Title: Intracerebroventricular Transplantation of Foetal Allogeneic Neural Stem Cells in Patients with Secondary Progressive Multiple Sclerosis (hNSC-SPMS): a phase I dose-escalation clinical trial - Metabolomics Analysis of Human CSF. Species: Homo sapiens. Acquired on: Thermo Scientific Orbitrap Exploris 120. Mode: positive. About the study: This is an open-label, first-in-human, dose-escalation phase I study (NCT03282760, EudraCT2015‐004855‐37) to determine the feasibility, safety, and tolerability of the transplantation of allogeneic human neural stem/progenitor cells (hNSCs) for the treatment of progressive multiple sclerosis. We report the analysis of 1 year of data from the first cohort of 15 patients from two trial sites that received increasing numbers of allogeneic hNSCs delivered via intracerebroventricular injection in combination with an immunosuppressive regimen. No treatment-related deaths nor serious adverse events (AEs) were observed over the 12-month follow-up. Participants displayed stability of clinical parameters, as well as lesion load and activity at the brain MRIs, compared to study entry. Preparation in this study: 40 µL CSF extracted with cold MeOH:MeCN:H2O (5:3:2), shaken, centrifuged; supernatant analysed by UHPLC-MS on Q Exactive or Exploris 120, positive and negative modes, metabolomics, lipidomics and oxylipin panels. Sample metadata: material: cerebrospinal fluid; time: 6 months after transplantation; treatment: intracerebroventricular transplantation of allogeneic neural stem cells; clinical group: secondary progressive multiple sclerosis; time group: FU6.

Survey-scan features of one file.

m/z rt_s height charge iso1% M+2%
395.0391 39 1.9e5 - - -
919.3269 39 1.9e5 2 107 -
734.3495 39 1.8e5 - - -
161.1284 39 1.8e5 - - -
337.0750 39 1.7e5 - - -
427.2205 39 1.6e5 - - -
83.0217 39 1.5e5 - - -
166.0475 39 1.5e5 - - -
467.1020 39 1.4e5 - - -
383.2042 39 1.1e5 - - -
106.0265 39 1.0e5 - - -
927.8146 39 8.6e4 - - -
440.8700 39 8.5e4 - - -
582.8629 39 9.0e5 - - -
880.8189 39 8.4e5 1 26 -
941.3218 39 7.4e5 - - -
650.8504 39 7.3e5 - - -
310.9129 39 7.1e5 - - -
642.8632 39 6.9e5 - - -
914.8126 39 6.4e5 1 18 -
718.8379 39 6.1e5 - - -
786.8253 39 5.5e5 - - -
270.9777 39 5.4e5 - - -
601.3843 39 4.9e5 2 58 -
854.8125 39 4.6e5 - - -
327.0516 39 4.4e5 - - -
608.8689 39 4.0e5 - - -
185.0420 39 3.8e5 - - -
169.0948 39 3.5e5 - - -
244.9237 39 3.3e5 - - -
937.8092 39 3.2e5 - - -
178.0587 39 2.9e5 - - -
813.3333 39 2.7e5 - - -
779.3401 39 2.6e5 - - -
321.2401 39 2.3e5 - - -
259.0641 39 1.9e5 - - -
183.1104 39 1.3e5 - - -
971.8052 39 1.3e5 - - -
122.0578 39 9.1e4 - - -
135.0029 39 6.6e5 - - -
174.9380 39 5.6e5 - - -
106.9508 39 3.1e5 - - -
193.1312 39 1.1e5 - - -
181.0471 39 9.3e4 - - -
179.0903 40 3.3e5 - - -
200.0406 40 3.0e5 - - -
287.0704 40 2.8e5 - - -
487.1092 40 2.6e5 - - -
441.1886 40 2.5e5 - - -
355.0576 40 2.4e5 - - -
708.1701 40 2.0e5 - - -
234.8938 40 8.8e5 - - -
150.9323 40 5.8e5 - - -
634.1512 40 4.2e5 1 61 -
365.1935 40 3.7e5 - - -
278.8933 40 3.2e5 - - -
290.8553 40 3.0e5 - - -
292.8523 40 2.2e5 - - -
501.0864 40 1.4e5 - - -
348.8139 40 3.5e5 - - -
456.6997 40 8.5e5 - - -
398.7408 40 8.1e5 - - -
340.7822 40 7.7e5 - - -
742.5449 40 7.1e5 - - -
224.8648 40 7.1e5 - - -
458.6967 40 7.1e5 - - -
98.9190 40 6.4e5 - - -
282.8236 40 5.7e5 - - -
516.6554 40 5.5e5 - - -
280.8264 40 4.9e5 - - -
328.8023 40 4.9e5 - - -
338.7850 40 4.6e5 - - -
396.7438 40 4.3e5 - - -
707.1695 40 2.5e5 - - -
320.7705 40 1.8e5 - - -
424.8719 41 8.6e5 - - -
270.7976 41 8.5e5 - - -
448.6677 41 8.2e5 - - -
446.6706 41 7.8e5 - - -
436.6878 41 7.7e5 - - -
390.7091 41 7.6e5 - - -
610.5640 41 7.4e5 - - -
422.8748 41 7.3e5 - - -
494.6465 41 6.9e5 - - -
664.5288 41 6.8e5 - - -
552.6053 41 6.7e5 - - -
666.5256 41 6.6e5 - - -
506.6264 41 5.8e5 - - -
274.7918 41 5.7e5 - - -
330.7534 41 5.6e5 - - -
544.6171 41 5.5e5 - - -
542.7862 41 5.5e5 - - -
316.9864 41 5.2e5 - - -
504.8716 41 5.1e5 - - -
378.7291 41 5.1e5 - - -
504.6295 41 4.9e5 - - -
386.7149 41 4.8e5 - - -
564.5851 41 4.6e5 - - -
658.7046 41 4.5e5 - - -
426.8689 41 4.5e5 - - -
